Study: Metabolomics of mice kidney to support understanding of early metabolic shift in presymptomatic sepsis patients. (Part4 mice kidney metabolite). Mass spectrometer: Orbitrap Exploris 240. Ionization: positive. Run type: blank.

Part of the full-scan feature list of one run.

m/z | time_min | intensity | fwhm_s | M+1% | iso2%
343.296 | 14.38 | 6.3e4 | 14 | - | -
385.136 | 14.38 | 6.3e4 | 4 | - | -
113.096 | 14.38 | 6.3e4 | 10 | - | -
174.962 | 14.38 | 6.2e4 | 12 | - | -
469.296 | 14.39 | 9.1e4 | 13 | - | -
565.855 | 14.39 | 8.2e4 | 17 | - | -
109.065 | 14.39 | 8.1e4 | 6 | - | -
457.329 | 14.39 | 8.0e4 | 9 | - | -
513.416 | 14.39 | 7.7e4 | 12 | - | -
144.102 | 14.39 | 6.7e4 | 22 | - | -
218.211 | 14.39 | 6.3e4 | 11 | - | -
700.265 | 14.39 | 4.8e4 | 5 | - | -
253.180 | 14.40 | 8.3e4 | 48 | - | -
285.206 | 14.40 | 7.2e4 | 5 | - | -
363.251 | 14.40 | 6.7e4 | 3 | - | -
88.039 | 14.40 | 6.6e4 | 30 | - | -
320.921 | 14.40 | 4.9e4 | 3 | - | -
632.277 | 14.41 | 2.6e5 | 45 | - | -
117.018 | 14.41 | 8.3e4 | 5 | - | -
172.170 | 14.41 | 6.8e4 | 16 | - | -
199.133 | 14.41 | 6.7e4 | 14 | - | -
816.590 | 14.41 | 6.6e4 | 16 | - | -
103.075 | 14.41 | 6.1e4 | 12 | - | -
239.127 | 14.41 | 6.1e4 | 6 | - | -
143.107 | 14.41 | 5.9e4 | 9 | - | -
331.889 | 14.41 | 5.5e4 | 5 | - | -
323.916 | 14.42 | 8.7e4 | 35 | - | -
229.143 | 14.42 | 7.8e4 | 26 | - | -
185.154 | 14.42 | 6.4e4 | 8 | - | -
452.395 | 14.42 | 6.1e4 | 6 | - | -
207.159 | 14.42 | 6.1e4 | 7 | - | -
744.453 | 14.42 | 6.1e4 | 5 | - | -
184.133 | 14.43 | 6.6e4 | 11 | - | -
142.086 | 14.43 | 6.2e4 | 5 | - | -
153.127 | 14.43 | 6.1e4 | 15 | - | -
210.110 | 14.44 | 7.4e4 | 11 | - | -
97.101 | 14.44 | 7.0e4 | 17 | - | -
394.352 | 14.44 | 6.5e4 | 26 | - | -
225.185 | 14.44 | 5.5e4 | 3 | - | -
371.226 | 14.45 | 9.1e4 | 13 | - | -
579.361 | 14.45 | 8.3e4 | 6 | - | -
215.126 | 14.45 | 7.4e4 | 21 | - | -
595.372 | 14.45 | 7.0e4 | 14 | - | -
85.101 | 14.45 | 6.0e4 | 12 | - | -
157.086 | 14.45 | 5.2e4 | 6 | - | -
282.204 | 14.46 | 8.0e4 | 38 | - | -
213.185 | 14.46 | 6.8e4 | 30 | - | -
385.137 | 14.46 | 5.9e4 | 9 | - | -
237.221 | 14.46 | 5.9e4 | 14 | - | -
187.096 | 14.46 | 5.3e4 | 7 | - | -
356.280 | 14.47 | 1.8e5 | 7 | - | -
555.354 | 14.47 | 8.3e4 | 9 | - | -
407.186 | 14.47 | 8.1e4 | 11 | - | -
506.191 | 14.47 | 7.7e4 | 9 | - | -
553.116 | 14.47 | 7.2e4 | 7 | - | -
154.123 | 14.47 | 6.5e4 | 18 | - | -
141.001 | 14.47 | 6.2e4 | 8 | - | -
193.970 | 14.47 | 5.8e4 | 9 | - | -
631.393 | 14.48 | 8.4e4 | 16 | - | -
243.195 | 14.48 | 7.4e4 | 68 | - | -
380.301 | 14.48 | 7.2e4 | 11 | - | -
359.243 | 14.48 | 7.0e4 | 18 | - | -
684.297 | 14.48 | 6.6e4 | 7 | - | -
250.188 | 14.48 | 6.5e4 | 5 | - | -
119.085 | 14.48 | 5.8e4 | 9 | - | -
475.173 | 14.50 | 1.1e5 | 13 | - | -
691.351 | 14.51 | 7.8e4 | 21 | - | -
225.110 | 14.51 | 7.0e4 | 12 | - | -
177.956 | 14.51 | 5.8e4 | 5 | - | -
174.962 | 14.51 | 5.5e4 | 7 | - | -
294.920 | 14.52 | 3.7e5 | 3 | - | -
503.822 | 14.52 | 3.6e5 | 3 | - | -
507.794 | 14.52 | 2.1e5 | 3 | - | -
181.987 | 14.52 | 7.4e4 | 24 | - | -
439.379 | 14.52 | 7.3e4 | 4 | - | -
684.203 | 14.52 | 6.8e4 | 14 | - | -
787.604 | 14.52 | 5.7e4 | 14 | - | -
472.780 | 14.52 | 5.6e4 | 8 | - | -
792.592 | 14.53 | 7.4e4 | 24 | - | -
88.021 | 14.53 | 6.1e4 | 11 | - | -
184.133 | 14.53 | 5.5e4 | 8 | - | -
190.988 | 14.53 | 5.4e4 | 9 | - | -
246.178 | 14.54 | 8.1e4 | 29 | - | -
614.572 | 14.54 | 7.7e4 | 33 | - | -
361.222 | 14.54 | 6.9e4 | 8 | - | -
804.490 | 14.54 | 6.7e4 | 5 | - | -
193.970 | 14.55 | 6.5e4 | 11 | - | -
245.051 | 14.56 | 6.4e4 | 8 | - | -
532.711 | 14.56 | 6.3e4 | 13 | - | -
133.959 | 14.56 | 5.5e4 | 4 | - | -
543.842 | 14.58 | 8.9e4 | 12 | - | -
365.303 | 14.58 | 6.8e4 | 40 | - | -
554.411 | 14.58 | 6.0e4 | 7 | - | -
320.921 | 14.58 | 5.7e4 | 8 | - | -
267.231 | 14.59 | 6.1e4 | 4 | - | -
601.375 | 14.61 | 8.5e4 | 11 | - | -
511.328 | 14.61 | 6.1e4 | 13 | - | -
481.817 | 14.62 | 8.0e4 | 8 | - | -
237.185 | 14.62 | 7.6e4 | 23 | - | -
600.698 | 14.62 | 7.1e4 | 24 | - | -
213.160 | 14.62 | 6.6e4 | 13 | - | -
331.889 | 14.62 | 6.1e4 | 5 | - | -
609.881 | 14.62 | 5.5e4 | 5 | - | -
513.322 | 14.63 | 9.9e4 | 161 | - | -
521.829 | 14.63 | 7.8e4 | 16 | - | -
136.990 | 14.63 | 7.4e4 | 9 | - | -
448.350 | 14.63 | 7.1e4 | 28 | - | -
573.359 | 14.63 | 6.9e4 | 7 | - | -
197.117 | 14.63 | 6.7e4 | 28 | - | -
549.507 | 14.63 | 6.3e4 | 12 | - | -
199.133 | 14.63 | 6.2e4 | 11 | - | -
158.118 | 14.63 | 5.1e4 | 3 | - | -
701.409 | 14.64 | 7.4e4 | 9 | - | -
380.301 | 14.64 | 6.3e4 | 5 | - | -
187.133 | 14.64 | 6.2e4 | 11 | - | -
297.242 | 14.64 | 6.2e4 | 12 | - | -
135.102 | 14.65 | 7.3e4 | 18 | - | -
452.395 | 14.65 | 6.9e4 | 6 | - | -
517.778 | 14.67 | 7.5e4 | 14 | - | -
215.070 | 14.67 | 7.0e4 | 8 | - | -
533.341 | 14.67 | 6.7e4 | 6 | - | -
343.296 | 14.67 | 6.0e4 | 6 | - | -
315.253 | 14.67 | 4.9e4 | 7 | - | -
88.087 | 14.67 | 4.7e4 | 4 | - | -
334.308 | 14.68 | 1.1e5 | 14 | - | -
127.112 | 14.68 | 8.7e4 | 43 | - | -
244.227 | 14.68 | 7.3e4 | 14 | - | -
187.096 | 14.68 | 6.7e4 | 11 | - | -
447.283 | 14.68 | 6.3e4 | 13 | - | -
85.101 | 14.68 | 5.8e4 | 16 | - | -
172.170 | 14.68 | 5.3e4 | 7 | - | -
376.820 | 14.69 | 5.9e4 | 5 | - | -
323.256 | 14.69 | 5.9e4 | 3 | - | -
350.327 | 14.69 | 5.4e4 | 11 | - | -
294.920 | 14.70 | 4.5e5 | 3 | - | -
471.796 | 14.70 | 3.3e5 | 5 | - | -
470.812 | 14.70 | 2.3e5 | 3 | - | -
439.380 | 14.70 | 6.6e4 | 12 | - | -
144.102 | 14.70 | 6.3e4 | 18 | - | -
631.393 | 14.72 | 7.8e4 | 11 | - | -
502.840 | 14.72 | 7.3e4 | 20 | - | -
106.086 | 14.72 | 6.6e4 | 17 | - | -
114.055 | 14.72 | 6.1e4 | 4 | - | -
184.144 | 14.72 | 5.8e4 | 9 | - | -
285.298 | 14.73 | 7.4e4 | 32 | - | -
422.311 | 14.73 | 6.2e4 | 8 | - | -
150.112 | 14.73 | 5.9e4 | 12 | - | -
489.315 | 14.73 | 5.7e4 | 9 | - | -
299.014 | 14.74 | 7.0e4 | 7 | - | -
88.039 | 14.74 | 7.0e4 | 7 | - | -
174.962 | 14.74 | 5.7e4 | 7 | - | -
535.335 | 14.75 | 9.1e4 | 20 | - | -
377.302 | 14.75 | 5.9e4 | 5 | - | -
804.490 | 14.75 | 5.6e4 | 5 | - | -
210.110 | 14.75 | 5.3e4 | 5 | - | -
543.842 | 14.76 | 6.8e4 | 9 | - | -
143.107 | 14.76 | 6.7e4 | 16 | - | -
148.097 | 14.76 | 6.6e4 | 7 | - | -
144.983 | 14.76 | 6.5e4 | 4 | - | -
361.222 | 14.76 | 6.1e4 | 6 | - | -
88.022 | 14.76 | 5.9e4 | 9 | - | -
513.417 | 14.76 | 5.9e4 | 12 | - | -
471.796 | 14.77 | 2.8e5 | 2 | - | -
331.889 | 14.77 | 8.4e4 | 5 | - | -
469.296 | 14.77 | 7.8e4 | 15 | - | -
328.011 | 14.77 | 5.4e4 | 9 | - | -
291.195 | 14.78 | 8.2e4 | 70 | - | -
319.284 | 14.78 | 5.5e4 | 5 | - | -
601.374 | 14.79 | 7.3e4 | 7 | - | -
67.054 | 14.79 | 5.3e4 | 8 | - | -
609.881 | 14.80 | 6.8e4 | 5 | - | -
587.868 | 14.80 | 6.5e4 | 13 | - | -
528.768 | 14.81 | 7.6e4 | 8 | - | -
184.133 | 14.81 | 7.0e4 | 7 | - | -
446.801 | 14.81 | 6.2e4 | 6 | - | -
269.137 | 14.81 | 5.4e4 | 6 | - | -
144.102 | 14.81 | 5.2e4 | 4 | - | -
296.899 | 14.82 | 8.5e4 | 13 | - | -
157.084 | 14.82 | 7.1e4 | 10 | - | -
125.107 | 14.82 | 5.9e4 | 10 | - | -
233.175 | 14.82 | 5.2e4 | 3 | - | -
412.379 | 14.84 | 2.7e5 | 8 | 34 | -
131.070 | 14.84 | 7.8e4 | 31 | - | -
253.180 | 14.84 | 6.7e4 | 8 | - | -
200.165 | 14.84 | 6.5e4 | 11 | - | -
326.147 | 14.84 | 6.0e4 | 11 | - | -
97.101 | 14.86 | 6.5e4 | 9 | - | -
172.170 | 14.86 | 5.9e4 | 6 | - | -
132.102 | 14.86 | 4.8e4 | 5 | - | -
193.970 | 14.87 | 6.8e4 | 7 | - | -
522.754 | 14.87 | 6.0e4 | 5 | - | -
631.393 | 14.87 | 5.8e4 | 3 | - | -
203.107 | 14.87 | 5.7e4 | 5 | - | -
397.272 | 14.88 | 7.7e4 | 45 | - | -
359.243 | 14.88 | 6.5e4 | 8 | - | -
507.794 | 14.89 | 3.9e5 | 3 | - | -
470.812 | 14.89 | 3.7e5 | 5 | - | -
521.773 | 14.89 | 3.4e5 | 3 | - | -
305.245 | 14.89 | 7.4e4 | 7 | - | -
242.212 | 14.90 | 6.8e4 | 5 | - | -
472.781 | 14.90 | 6.2e4 | 10 | - | -
620.531 | 14.90 | 6.0e4 | 7 | - | -
628.195 | 14.91 | 1.9e5 | 7 | - | -
89.964 | 14.91 | 7.0e4 | 22 | - | -
119.085 | 14.92 | 6.9e4 | 17 | - | -
211.094 | 14.92 | 6.8e4 | 4 | - | -
521.829 | 14.93 | 6.4e4 | 10 | - | -
187.096 | 14.95 | 6.2e4 | 11 | - | -
804.490 | 14.95 | 5.5e4 | 9 | - | -
